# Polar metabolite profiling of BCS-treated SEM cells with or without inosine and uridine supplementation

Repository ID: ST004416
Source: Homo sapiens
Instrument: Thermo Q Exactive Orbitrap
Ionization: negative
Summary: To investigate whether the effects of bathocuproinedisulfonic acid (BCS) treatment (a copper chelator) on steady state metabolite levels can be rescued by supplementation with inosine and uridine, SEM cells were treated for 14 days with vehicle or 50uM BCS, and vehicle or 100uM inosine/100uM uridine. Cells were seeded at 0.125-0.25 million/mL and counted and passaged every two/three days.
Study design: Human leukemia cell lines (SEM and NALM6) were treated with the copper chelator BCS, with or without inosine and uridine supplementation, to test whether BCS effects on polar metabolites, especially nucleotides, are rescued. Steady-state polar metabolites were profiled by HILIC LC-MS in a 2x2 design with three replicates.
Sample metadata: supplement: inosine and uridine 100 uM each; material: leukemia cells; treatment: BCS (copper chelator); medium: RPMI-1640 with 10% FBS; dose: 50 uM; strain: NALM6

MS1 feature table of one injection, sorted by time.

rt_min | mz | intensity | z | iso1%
13.02 | 509.059 | 5.8e4 | - | -
13.02 | 586.992 | 4.9e4 | - | -
13.02 | 138.972 | 3.8e4 | - | -
13.02 | 389.985 | 3.5e4 | - | -
13.04 | 441.015 | 6.3e4 | - | -
13.04 | 593.977 | 4.9e4 | - | -
13.04 | 201.982 | 3.9e4 | - | -
13.04 | 289.028 | 3.6e4 | - | -
13.06 | 319.031 | 5.0e5 | 1 | 16
13.06 | 521.059 | 3.8e5 | 1 | 17
13.06 | 343.031 | 5.8e4 | - | -
13.06 | 154.961 | 3.2e4 | - | -
13.06 | 491.049 | 3.1e4 | - | -
13.08 | 129.021 | 1.9e6 | - | -
13.08 | 128.037 | 1.7e6 | - | -
13.08 | 345.058 | 9.3e5 | 1 | 14
13.08 | 110.026 | 6.3e5 | 1 | 7
13.08 | 277.943 | 2.2e5 | - | -
13.08 | 364.026 | 1.8e5 | - | -
13.08 | 146.047 | 1.7e5 | - | -
13.08 | 537.053 | 1.1e5 | - | -
13.08 | 467.067 | 8.1e4 | - | -
13.08 | 595.993 | 5.8e4 | - | -
13.08 | 243.051 | 4.4e4 | - | -
13.08 | 247.010 | 4.1e4 | - | -
13.08 | 165.068 | 3.2e4 | - | -
13.10 | 418.030 | 5.2e5 | - | -
13.10 | 216.052 | 4.5e5 | 1 | 13
13.10 | 284.041 | 1.5e5 | - | -
13.10 | 172.063 | 1.3e5 | - | -
13.10 | 790.941 | 6.7e4 | - | -
13.10 | 261.061 | 5.2e4 | - | -
13.10 | 537.978 | 4.8e4 | - | -
13.10 | 641.134 | 4.7e4 | - | -
13.10 | 511.074 | 4.3e4 | - | -
13.10 | 174.939 | 4.1e4 | - | -
13.10 | 151.041 | 3.6e4 | - | -
13.10 | 85.004 | 3.6e4 | - | -
13.12 | 240.052 | 1.0e6 | 1 | 11
13.12 | 159.529 | 4.6e5 | 2 | 11
